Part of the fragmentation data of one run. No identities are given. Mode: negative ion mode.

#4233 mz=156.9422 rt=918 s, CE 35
Ion m/z: 65.013 90.970 92.049 93.053 130.040 156.938 156.943
Height: 22 999 20 119 65 20 40

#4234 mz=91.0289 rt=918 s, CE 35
Ion m/z: 50.002 55.024 59.966 64.005 64.018 70.054 73.080 74.990 91.029
Height: 205 34 47 31 41 30 28 482 999

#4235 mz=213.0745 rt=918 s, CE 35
Ion m/z: 63.961 64.969 65.968 92.049 93.053 136.043 137.046 141.001 142.004 147.100 149.116 156.012 157.015 213.078
Height: 98 206 16 26 28 29 17 33 48 75 118 13 19 999

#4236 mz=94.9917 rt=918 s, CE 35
Ion m/z: 76.969 94.992
Height: 999 244

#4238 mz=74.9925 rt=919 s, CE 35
Ion m/z: 59.966 62.054 72.992 74.993
Height: 31 6 11 999

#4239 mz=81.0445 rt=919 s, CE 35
Ion m/z: 64.018 65.013 78.958 81.045
Height: 53 179 16 999

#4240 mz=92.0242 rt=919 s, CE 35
Ion m/z: 50.002 56.957 64.018 65.013 75.989 92.024
Height: 59 20 21 999 29 784

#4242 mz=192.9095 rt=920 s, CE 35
Ion m/z: 136.939 152.917 170.927 192.910
Height: 28 999 128 253

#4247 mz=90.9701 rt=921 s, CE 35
Ion m/z: 50.002 64.018 70.004 72.053 73.056 74.990 90.970
Height: 42 14 10 6 8 107 999

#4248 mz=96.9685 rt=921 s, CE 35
Ion m/z: 78.958 78.966 79.956
Height: 226 153 999

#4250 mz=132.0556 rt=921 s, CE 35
Ion m/z: 50.002 52.925 64.018 65.013 67.029 81.045 91.029 93.000 105.045 112.132 126.870 130.040 132.056
Height: 31 27 90 159 644 209 999 55 285 25 23 43 927

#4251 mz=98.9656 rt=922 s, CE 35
Ion m/z: 81.952 98.963
Height: 171 999

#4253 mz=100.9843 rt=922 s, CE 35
Ion m/z: 56.995 58.029 60.905 60.992 73.078 73.092 74.993 79.960
Height: 999 689 148 340 208 143 348 164

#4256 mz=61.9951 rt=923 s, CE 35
Ion m/z: 61.987 61.995
Height: 999 279

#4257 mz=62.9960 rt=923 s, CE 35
Ion m/z: 60.992 62.996
Height: 7 999

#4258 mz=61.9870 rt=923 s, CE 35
Ion m/z: 61.987 61.995
Height: 999 271

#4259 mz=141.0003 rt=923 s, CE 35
Ion m/z: 63.961 70.054 70.061 74.993 75.993 83.003 93.033 99.055 114.009 141.001
Height: 160 23 24 999 39 27 35 37 32 164

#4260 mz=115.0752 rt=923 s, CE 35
Ion m/z: 65.013 71.013 71.049 73.039 74.993 86.866 86.972 115.075
Height: 59 101 150 168 194 45 49 999

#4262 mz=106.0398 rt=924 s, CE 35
Ion m/z: 64.018 65.013 66.018 73.904 73.933 79.029 102.922 106.040
Height: 111 141 5 6 5 6 7 999

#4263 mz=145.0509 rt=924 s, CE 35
Ion m/z: 65.013 69.948 77.013 89.966 90.970 91.029 103.927 106.040 118.040 119.081 120.158 145.051
Height: 57 32 105 32 225 41 34 34 999 34 38 359

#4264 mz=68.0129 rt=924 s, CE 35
Ion m/z: 50.002 65.997 68.013
Height: 364 33 999

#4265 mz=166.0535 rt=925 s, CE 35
Ion m/z: 65.013 79.956 80.964 81.045 90.008 97.039 124.051 150.008 166.054
Height: 10 475 32 13 15 13 24 14 999

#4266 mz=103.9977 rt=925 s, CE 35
Ion m/z: 55.990 60.008
Height: 53 999

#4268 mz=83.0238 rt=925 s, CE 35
Ion m/z: 65.013 83.024
Height: 16 999

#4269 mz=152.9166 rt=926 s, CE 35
Ion m/z: 78.958 152.917
Height: 21 999

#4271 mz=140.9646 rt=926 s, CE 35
Ion m/z: 51.077 63.961 70.001 73.052 73.077 74.993 93.033 99.055 111.101
Height: 21 164 23 28 22 999 24 43 20

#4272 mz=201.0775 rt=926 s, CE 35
Ion m/z: 61.987 65.013 90.970 94.992 120.971 132.056 136.877 137.035 142.078 144.944 174.067 174.077 201.077
Height: 759 425 296 999 778 305 191 837 205 602 549 258 648

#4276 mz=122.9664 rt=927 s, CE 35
Ion m/z: 56.995 57.071 58.029 60.992 65.013 67.029 72.965 73.034 81.045 82.029 95.012 95.060 95.953 96.044
Height: 311 58 168 86 56 59 56 79 999 249 67 99 61 131

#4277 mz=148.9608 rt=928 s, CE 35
Ion m/z: 50.070 70.973 74.993 87.007 94.992 104.976 106.040 115.094 122.035 127.000 132.071 137.073 138.144 148.961
Height: 22 22 615 33 87 41 91 22 30 25 21 22 23 999

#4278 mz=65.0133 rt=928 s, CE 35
Ion m/z: 64.005 64.969 65.013
Height: 23 8 999

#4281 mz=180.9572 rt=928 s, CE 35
Ion m/z: 74.993 96.959 140.965 158.975 180.957
Height: 999 45 463 144 42

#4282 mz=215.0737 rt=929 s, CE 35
Ion m/z: 65.957 66.965 93.053 138.039 142.997 144.000 144.008 147.100 148.961 149.115 159.011 174.941 192.951 215.074
Height: 101 199 39 29 41 47 42 86 154 114 25 43 30 999

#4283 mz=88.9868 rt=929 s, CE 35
Ion m/z: 59.013 60.992 64.955 69.993 88.987
Height: 44 999 43 46 649

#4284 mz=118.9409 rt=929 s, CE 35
Ion m/z: 91.029 95.951 118.941
Height: 10 305 999

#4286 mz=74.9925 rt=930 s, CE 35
Ion m/z: 59.966 74.993
Height: 32 999

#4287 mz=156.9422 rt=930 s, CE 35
Ion m/z: 90.970 92.049 93.053 130.040 156.943
Height: 999 20 91 40 47

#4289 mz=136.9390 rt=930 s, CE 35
Ion m/z: 52.906 67.029 73.061 78.958 82.109 93.033 109.028 109.040 136.939
Height: 8 10 12 11 9 20 12 14 999

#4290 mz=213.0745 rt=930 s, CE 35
Ion m/z: 63.961 64.969 65.968 92.049 93.053 136.043 137.046 141.001 142.004 147.100 149.116 156.012 157.015 213.078
Height: 90 191 15 27 38 26 19 33 46 69 114 16 21 999

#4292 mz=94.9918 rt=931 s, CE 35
Ion m/z: 76.969 94.992
Height: 999 294

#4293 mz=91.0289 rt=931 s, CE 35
Ion m/z: 50.002 59.966 64.018 65.013 74.990 87.926 91.029
Height: 216 45 54 26 360 19 999

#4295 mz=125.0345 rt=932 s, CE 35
Ion m/z: 68.051 69.884 70.972 72.879 72.971 77.084 101.890 101.929 107.962 109.006 125.035
Height: 461 434 416 438 465 477 465 517 498 581 999

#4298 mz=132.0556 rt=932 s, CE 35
Ion m/z: 58.029 64.018 65.013 67.029 75.053 76.942 77.013 81.045 89.013 90.017 91.029 93.000 105.045 132.056
Height: 43 68 170 740 27 34 58 220 39 36 999 51 380 904

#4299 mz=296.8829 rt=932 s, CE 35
Ion m/z: 74.992 188.953 190.918 208.929 214.933 230.878 230.911 256.852 256.890 258.923 270.901 274.897 283.880 296.885
Height: 26 33 162 29 88 25 230 25 999 30 31 28 29 147

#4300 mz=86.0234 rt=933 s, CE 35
Ion m/z: 54.404 60.622 61.782 65.544 72.198 72.966 77.908 79.716 83.507 83.753 86.024
Height: 74 89 90 79 81 80 81 75 78 81 999

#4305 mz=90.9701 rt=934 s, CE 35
Ion m/z: 50.002 59.007 59.966 64.018 65.910 74.990 90.970
Height: 42 7 7 16 7 86 999

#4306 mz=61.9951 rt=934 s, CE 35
Ion m/z: 61.987 61.995
Height: 999 286

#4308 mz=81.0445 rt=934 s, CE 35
Ion m/z: 64.018 65.013 78.958 81.045
Height: 54 173 21 999

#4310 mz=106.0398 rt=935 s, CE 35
Ion m/z: 64.018 65.013 73.882 79.029 106.040
Height: 98 148 6 9 999

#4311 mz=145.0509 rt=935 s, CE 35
Ion m/z: 50.912 55.943 65.013 77.013 80.045 90.970 92.016 94.894 100.925 118.040 121.931 122.051 124.964 145.051
Height: 42 43 53 75 45 271 44 39 123 999 47 46 43 415

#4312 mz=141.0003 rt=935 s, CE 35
Ion m/z: 63.961 74.993 75.993 76.081 99.055 141.001
Height: 125 999 22 23 23 118

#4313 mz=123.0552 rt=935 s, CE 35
Ion m/z: 56.995 58.029 59.984 60.992 62.964 64.018 65.013 68.013 81.045 82.029 82.040 96.044 106.904 123.055
Height: 256 133 179 69 55 69 117 55 893 267 73 69 57 999

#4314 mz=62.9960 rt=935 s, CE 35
Ion m/z: 60.992 62.996
Height: 6 999

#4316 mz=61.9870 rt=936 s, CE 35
Ion m/z: 60.992 61.987 61.995
Height: 5 999 295

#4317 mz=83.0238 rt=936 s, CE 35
Ion m/z: 56.000 65.013 83.024
Height: 7 17 999

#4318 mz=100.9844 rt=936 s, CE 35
Ion m/z: 56.995 58.029 60.992 74.993
Height: 999 854 471 601

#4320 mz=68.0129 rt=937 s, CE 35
Ion m/z: 50.002 65.997 68.013
Height: 355 35 999

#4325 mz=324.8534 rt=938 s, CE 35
Ion m/z: 67.058 69.947 118.941 120.833 152.917 156.942 183.011 192.910 220.902 226.885 284.877 298.875 311.866 324.852
Height: 50 45 76 48 104 88 62 999 123 61 236 364 187 920

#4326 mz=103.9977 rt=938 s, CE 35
Ion m/z: 51.481 60.008 66.578 83.390 88.595 93.422 97.748
Height: 117 999 134 150 156 148 122

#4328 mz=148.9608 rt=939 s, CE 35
Ion m/z: 65.013 74.993 87.008 94.992 106.040 148.961
Height: 44 657 28 49 104 999

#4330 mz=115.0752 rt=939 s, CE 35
Ion m/z: 71.013 71.049 73.040 74.993 89.013 97.930 102.940 115.075
Height: 143 165 213 202 73 114 56 999

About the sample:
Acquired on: Q Exactive
Preparation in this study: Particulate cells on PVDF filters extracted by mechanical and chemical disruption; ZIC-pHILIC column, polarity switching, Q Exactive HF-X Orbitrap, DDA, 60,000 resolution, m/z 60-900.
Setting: Puget Sound seawater, 8 m depth, summer
Material: marine particulate matter on filter
Time: 24 hours
Method: HILIC negative mode DDA
Latitude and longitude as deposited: 48.15 N, 123.01 W
Dose: 90 nM
Treatment: 13C7,15N-labelled homarine
Study: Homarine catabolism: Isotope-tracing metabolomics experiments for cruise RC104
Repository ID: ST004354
